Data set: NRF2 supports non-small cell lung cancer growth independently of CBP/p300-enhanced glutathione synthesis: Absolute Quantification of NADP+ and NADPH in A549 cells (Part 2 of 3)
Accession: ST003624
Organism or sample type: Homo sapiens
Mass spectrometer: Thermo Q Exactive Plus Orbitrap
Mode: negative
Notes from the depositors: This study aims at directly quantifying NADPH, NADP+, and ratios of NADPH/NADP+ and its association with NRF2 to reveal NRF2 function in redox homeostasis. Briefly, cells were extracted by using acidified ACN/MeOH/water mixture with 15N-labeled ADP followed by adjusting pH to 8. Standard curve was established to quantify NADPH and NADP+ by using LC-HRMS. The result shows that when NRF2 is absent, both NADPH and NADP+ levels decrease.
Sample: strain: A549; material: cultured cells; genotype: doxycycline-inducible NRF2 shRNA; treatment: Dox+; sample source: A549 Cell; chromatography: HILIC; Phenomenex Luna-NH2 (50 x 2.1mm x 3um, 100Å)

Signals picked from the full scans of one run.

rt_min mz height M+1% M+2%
1.07 248.017 1.1e5 - -
1.07 226.013 1.1e5 - -
1.07 240.049 9.3e4 - -
1.07 173.086 7.3e5 - -
1.07 253.031 6.5e5 - -
1.07 262.120 5.5e5 14 -
1.07 280.978 2.2e5 - -
1.07 275.013 1.2e5 - -
1.07 280.945 9.7e4 - -
1.07 286.025 9.4e4 - -
1.07 60.020 9.2e4 - -
1.07 278.961 7.7e4 - -
1.08 170.073 4.1e5 - -
1.08 336.945 1.2e5 - -
1.08 145.077 1.0e5 - -
1.08 196.900 9.9e4 - -
1.08 254.885 9.0e4 - -
1.08 83.963 8.2e4 - -
1.08 157.012 1.3e6 5 -
1.08 73.030 4.4e5 - -
1.08 211.020 2.9e5 - -
1.08 329.017 2.2e5 - -
1.08 296.952 2.1e5 - -
1.08 238.968 1.8e5 - -
1.08 150.018 1.8e5 - -
1.08 238.911 1.7e5 - -
1.08 356.965 1.6e5 - -
1.08 200.973 1.3e5 - -
1.08 74.962 1.3e5 - -
1.08 158.962 9.1e4 - -
1.08 121.944 9.0e4 - -
1.08 320.914 8.6e4 - -
1.08 180.926 7.5e4 - -
1.09 247.014 1.3e6 - -
1.09 284.991 8.4e5 8 -
1.09 87.009 7.7e5 - -
1.09 198.976 4.5e5 - -
1.09 119.947 2.8e5 - -
1.09 156.965 2.4e5 - -
1.09 300.965 2.1e5 - -
1.09 254.942 2.1e5 - -
1.09 103.040 1.8e5 - -
1.09 68.996 1.7e5 - -
1.09 127.007 1.4e5 - -
1.09 320.971 1.2e5 - -
1.09 222.937 1.1e5 - -
1.09 164.954 1.1e5 - -
1.09 268.901 1.0e5 - -
1.09 196.023 9.7e4 - -
1.09 184.977 9.0e4 - -
1.09 224.953 8.8e4 - -
1.09 166.018 8.2e4 - -
1.09 360.977 8.0e4 - -
1.09 84.991 7.9e4 - -
1.09 240.908 7.8e4 - -
1.09 290.151 7.5e4 - -
1.09 72.993 7.5e4 - -
1.09 158.083 7.1e4 - -
1.09 265.996 7.0e4 - -
1.09 234.981 7.0e4 - -
1.09 146.983 1.5e6 - -
1.09 232.925 8.4e5 - -
1.09 196.037 5.4e5 13 -
1.09 286.912 3.0e5 - -
1.09 172.986 1.9e5 - -
1.09 239.015 1.7e5 - -
1.09 276.959 1.5e5 - -
1.09 282.937 1.4e5 - -
1.09 288.909 1.4e5 - -
1.09 228.986 1.1e5 - -
1.09 290.936 1.1e5 - -
1.09 234.922 9.1e4 - -
1.09 61.021 9.0e4 - -
1.09 214.867 8.8e4 - -
1.09 372.939 8.7e4 - -
1.09 282.976 7.8e4 - -
1.09 342.949 7.8e4 - -
1.09 240.965 7.6e4 - -
1.09 304.940 7.4e4 - -
1.10 221.012 5.1e5 - -
1.10 132.947 4.2e5 - -
1.10 274.962 3.7e5 - -
1.10 332.921 9.6e4 - -
1.10 148.980 4.5e5 - -
1.10 71.014 4.3e5 - -
1.10 126.998 1.2e5 - -
1.10 216.864 7.9e4 - -
1.10 214.950 7.7e4 - -
1.11 96.922 1.1e6 - -
1.11 150.887 2.9e5 - -
1.11 222.969 2.8e5 - -
1.11 187.107 2.0e5 - -
1.11 152.945 9.4e4 - -
1.11 214.924 7.7e4 - -
1.11 172.082 4.2e5 - -
1.11 185.994 3.0e5 - -
1.11 144.974 2.0e5 - -
1.11 126.906 1.5e5 - -
1.11 134.944 1.4e5 - -
1.11 256.934 8.2e4 - -
1.12 162.957 2.9e5 - -
1.12 89.028 2.1e5 - -
1.12 150.948 2.0e5 - -
1.12 126.997 1.6e5 - -
1.12 152.884 7.5e5 - -
1.12 89.028 3.9e5 - -
1.12 260.946 2.6e5 - -
1.12 232.998 2.6e5 - -
1.12 118.931 1.5e5 - -
1.12 206.981 1.3e5 - -
1.12 89.030 1.1e5 - -
1.12 234.887 1.0e5 - -
1.12 232.890 8.7e4 - -
1.12 310.873 6.7e4 - -
1.13 194.989 3.2e5 - -
1.13 160.977 2.8e5 - -
1.13 132.921 1.7e5 - -
1.13 250.917 1.6e5 - -
1.13 266.963 1.4e5 - -
1.13 184.960 1.3e5 - -
1.13 194.906 9.9e4 - -
1.13 127.006 9.7e4 - -
1.13 224.967 9.6e4 - -
1.13 248.864 9.3e4 - -
1.13 187.991 9.1e4 - -
1.13 244.072 9.0e4 - -
1.13 262.944 8.6e4 - -
1.13 129.046 8.3e4 - -
1.13 257.819 8.2e4 - -
1.13 250.861 8.0e4 - -
1.13 204.942 7.3e4 - -
1.13 64.007 7.2e4 - -
1.13 212.887 6.7e4 - -
1.13 169.978 6.7e4 - -
1.13 136.892 5.9e5 - -
1.13 293.051 4.4e5 - -
1.13 80.917 4.4e5 - -
1.13 114.025 2.3e5 - -
1.13 135.895 2.1e5 - -
1.13 167.837 1.1e5 - -
1.13 99.926 8.6e4 - -
1.13 201.968 7.4e4 - -
1.13 255.822 7.4e4 - -
1.13 250.835 7.3e4 - -
1.14 222.090 1.7e6 9 30
1.14 102.957 1.4e6 - -
1.14 115.021 8.9e5 - -
1.14 104.954 5.2e5 - -
1.14 197.808 4.9e5 - -
1.14 155.911 4.1e5 - -
1.14 78.919 3.9e5 - -
1.14 148.008 2.3e5 - -
1.14 169.834 1.4e5 - -
1.14 292.055 1.4e5 - -
1.14 84.046 1.3e5 - -
1.14 132.900 1.1e5 - -
1.14 244.064 1.1e5 - -
1.14 129.033 1.1e5 - -
1.14 137.892 1.0e5 - -
1.14 223.955 9.2e4 - -
1.14 322.078 9.2e4 - -
1.14 109.901 8.8e4 - -
1.14 458.652 8.1e4 - -
1.14 478.619 7.9e4 - -
1.14 176.039 7.7e4 - -
1.14 293.176 7.5e4 - -
1.14 402.690 6.9e4 - -
1.14 130.890 1.4e6 - -
1.14 217.083 1.0e6 10 -
1.14 160.062 5.7e5 - -
1.14 254.080 5.6e5 13 37
1.14 288.986 5.3e5 - -
1.14 74.025 5.3e5 - -
1.14 116.036 5.2e5 - -
1.14 132.887 5.1e5 - -
1.14 157.908 3.6e5 - -
1.14 253.942 2.8e5 - -
1.14 250.112 2.7e5 - -
1.14 98.025 2.6e5 - -
1.14 128.960 2.4e5 - -
1.14 213.005 2.1e5 - -
1.14 174.956 1.5e5 - -
1.14 360.705 1.2e5 - -
1.14 277.123 1.2e5 - -
1.14 173.057 1.2e5 - -
1.14 104.036 1.1e5 - -
1.14 287.990 1.1e5 - -
1.14 144.031 1.0e5 - -
1.14 289.986 9.2e4 - -
1.14 474.625 9.1e4 - -
1.14 159.906 9.1e4 - -
1.14 178.051 8.7e4 - -
1.14 346.728 8.6e4 - -
1.14 214.884 8.4e4 - -
1.14 236.902 8.4e4 - -
1.14 256.959 8.0e4 - -
1.14 374.682 7.9e4 - -
1.14 238.093 7.3e4 - -
1.14 171.832 6.9e4 - -
1.15 252.942 1.6e6 - -
1.15 174.964 6.7e5 - -
1.15 251.945 4.0e5 - -
1.15 176.962 2.4e5 - -
1.15 173.968 1.4e5 - -
1.15 198.925 1.0e5 - -
1.15 175.965 7.0e4 - -
1.15 286.912 1.9e6 - -
1.15 188.972 1.8e6 - -
1.15 288.909 7.9e5 - -
1.15 284.775 7.9e5 - -
1.15 268.801 6.1e5 - -
1.15 233.924 5.7e5 - -
1.15 234.921 4.9e5 - -
1.15 196.037 4.7e5 13 -
1.15 300.749 4.7e5 - -
1.15 292.892 4.4e5 - -
1.15 270.798 4.3e5 - -
1.15 266.804 3.8e5 - -
1.15 212.840 3.7e5 - -
1.15 287.912 3.1e5 - -
1.15 302.746 3.1e5 - -
1.15 226.873 2.3e5 - -
1.15 364.889 2.1e5 - -
1.15 288.769 1.9e5 - -
1.15 342.734 1.8e5 - -
1.15 272.795 1.4e5 - -
1.15 214.914 1.3e5 - -
1.15 326.760 1.2e5 - -
1.15 366.886 1.2e5 - -
1.15 237.005 1.1e5 - -
1.15 340.736 1.1e5 - -
1.15 246.931 1.1e5 - -
1.15 492.596 9.3e4 - -
1.15 310.902 9.1e4 - -
1.15 362.702 8.7e4 - -
1.15 252.109 8.3e4 - -
1.15 290.906 8.0e4 - -
1.15 314.726 7.8e4 - -
1.15 418.664 7.8e4 - -
1.16 209.934 1.3e6 9 39
1.16 286.772 5.6e5 - -
1.16 282.778 4.4e5 - -
1.16 298.752 2.3e5 - -
1.16 278.758 2.0e5 - -
1.16 228.870 1.9e5 - -
1.16 358.708 1.7e5 - -
1.16 260.787 1.6e5 - -
1.16 344.731 1.5e5 - -
1.16 304.743 1.3e5 - -
1.16 316.723 1.2e5 - -
1.16 276.761 1.2e5 - -
1.16 268.902 1.1e5 - -
1.16 328.757 1.1e5 - -
1.16 476.622 1.0e5 - -
1.16 289.909 9.6e4 - -
1.16 348.953 7.8e4 - -
1.16 356.711 6.9e4 - -
1.16 336.717 6.7e4 - -
1.16 230.867 6.7e4 - -
1.16 338.714 6.7e4 - -
1.16 226.817 5.8e5 - -
1.16 224.819 4.5e5 - -
1.16 228.813 3.4e5 - -
1.16 240.793 1.9e5 - -
1.16 203.068 1.7e5 - -
1.16 156.878 7.1e4 - -
1.17 152.884 1.9e6 - -
1.17 150.887 1.7e6 - -
1.17 270.976 1.2e6 - -
1.17 154.881 6.1e5 - -
1.17 269.979 2.5e5 - -
1.17 280.755 1.4e5 - -
1.17 170.855 1.4e5 - -
1.17 244.787 1.4e5 - -
1.17 318.720 1.2e5 - -
1.17 230.811 8.9e4 - -
1.17 258.764 8.6e4 - -
1.17 214.837 8.0e4 - -
1.18 242.790 2.7e5 - -
1.18 192.998 1.3e5 - -
1.18 256.767 7.0e4 - -
1.19 135.030 1.0e6 - -
1.19 168.858 3.5e5 - -
1.19 166.861 3.3e5 - -
1.19 271.975 1.4e5 20 -
1.19 204.826 5.2e5 - -
1.19 202.829 3.9e5 - -
1.19 392.960 2.8e5 - -
1.19 245.043 2.5e5 - -
1.19 220.799 2.0e5 - -
1.19 182.835 1.7e5 - -
1.19 218.802 1.4e5 - -
1.19 391.964 1.3e5 - -
1.19 222.797 1.3e5 - -
1.19 298.990 1.2e5 - -
1.19 211.009 8.8e4 - -
1.20 304.946 2.7e5 - -
1.20 116.973 8.3e5 - -
1.21 184.832 1.8e5 - -
1.21 374.949 9.3e4 - -
1.21 70.946 1.9e5 - -
1.21 186.829 8.0e4 - -
1.22 140.976 2.3e5 - -
1.22 200.932 8.1e4 - -
1.22 112.896 1.1e6 - -
1.22 142.973 1.8e5 - -
1.22 87.973 1.5e5 - -
1.22 434.893 1.4e5 - -
1.22 195.976 1.3e5 - -
1.23 89.970 1.2e5 - -
1.23 148.991 6.7e4 - -
1.25 114.895 8.9e4 - -
1.25 193.979 8.3e4 - -
1.25 112.986 8.4e5 - -
1.26 226.969 4.4e5 - -
1.26 272.972 8.5e4 - -
1.26 258.975 7.5e4 - -
1.26 233.048 2.0e5 - -
1.29 72.943 1.3e5 - -
1.29 150.861 2.0e5 - -
1.30 134.895 4.9e5 - -
1.31 308.099 1.9e5 - -
1.31 302.928 1.3e5 - -
1.31 335.903 1.2e5 - -
1.31 236.929 1.2e5 - -
1.31 211.028 8.3e4 - -
1.31 148.864 1.8e6 - -
1.31 313.909 2.7e5 - -
1.31 75.009 2.6e5 - -
1.31 315.905 7.6e4 - -
1.32 166.925 1.5e5 - -
1.32 440.873 8.9e4 34 -
1.32 487.284 8.5e4 - -
1.32 154.948 1.5e6 - -
1.32 116.973 7.5e5 - -
1.32 311.912 2.8e5 - -
1.33 174.957 3.1e5 - -
1.34 164.928 4.5e5 - -
1.34 156.896 4.5e5 - -
1.35 102.957 9.2e5 - -
1.35 206.823 2.6e5 - -
1.35 212.857 6.8e4 - -
1.35 264.781 1.5e5 - -
1.36 154.899 6.1e5 - -
1.36 336.899 4.7e5 28 18
1.36 189.975 9.5e4 - -
1.36 252.109 8.2e4 - -
1.36 396.865 8.0e4 - -
1.37 112.986 1.5e6 3 -
1.37 178.943 1.4e6 - -
1.37 209.934 1.2e6 11 35
1.37 288.909 6.6e5 - -
1.37 180.940 4.7e5 - -
1.37 212.928 4.7e5 - -
1.37 234.921 4.5e5 - -
1.37 262.784 2.1e5 - -
1.37 174.953 1.2e5 - -
1.37 316.981 9.9e4 - -
1.37 268.902 9.8e4 - -
1.37 289.909 8.7e4 - -
1.37 290.906 8.2e4 - -
1.37 366.886 7.9e4 - -
1.37 197.055 7.4e4 - -
1.37 214.854 6.7e4 - -
1.37 168.915 1.6e6 3 69
1.37 286.912 1.5e6 - -
1.37 233.924 5.1e5 - -
1.37 292.892 3.5e5 - -
1.37 287.912 2.1e5 - -
1.37 364.890 1.5e5 - -
1.37 214.914 1.3e5 - -
1.37 255.822 1.0e5 - -
1.37 219.846 9.9e4 - -
1.37 358.708 9.0e4 - -
1.37 310.902 8.0e4 - -
1.37 162.966 6.9e4 - -
1.38 221.843 7.5e4 - -
1.38 254.939 1.0e6 - -
1.38 174.964 8.8e5 - -
1.38 197.958 6.4e5 - -
1.38 251.945 6.1e5 - -
1.38 75.009 4.5e5 - -
1.38 253.942 4.4e5 - -
1.38 176.962 3.3e5 - -
1.38 126.904 3.1e5 - -
1.38 199.954 2.5e5 - -
1.38 226.873 2.4e5 - -
1.38 228.870 2.3e5 - -
1.38 173.968 2.1e5 - -
1.38 234.931 2.0e5 20 -
1.38 200.951 2.0e5 - -
1.38 180.944 2.0e5 - -
1.38 172.908 1.9e5 - -
1.38 177.041 1.9e5 - -
1.38 255.939 1.1e5 - -
1.38 175.965 1.1e5 - -
1.38 230.867 9.1e4 - -
1.38 301.932 8.5e4 - -
1.38 179.947 7.5e4 - -
1.38 284.832 7.3e4 - -
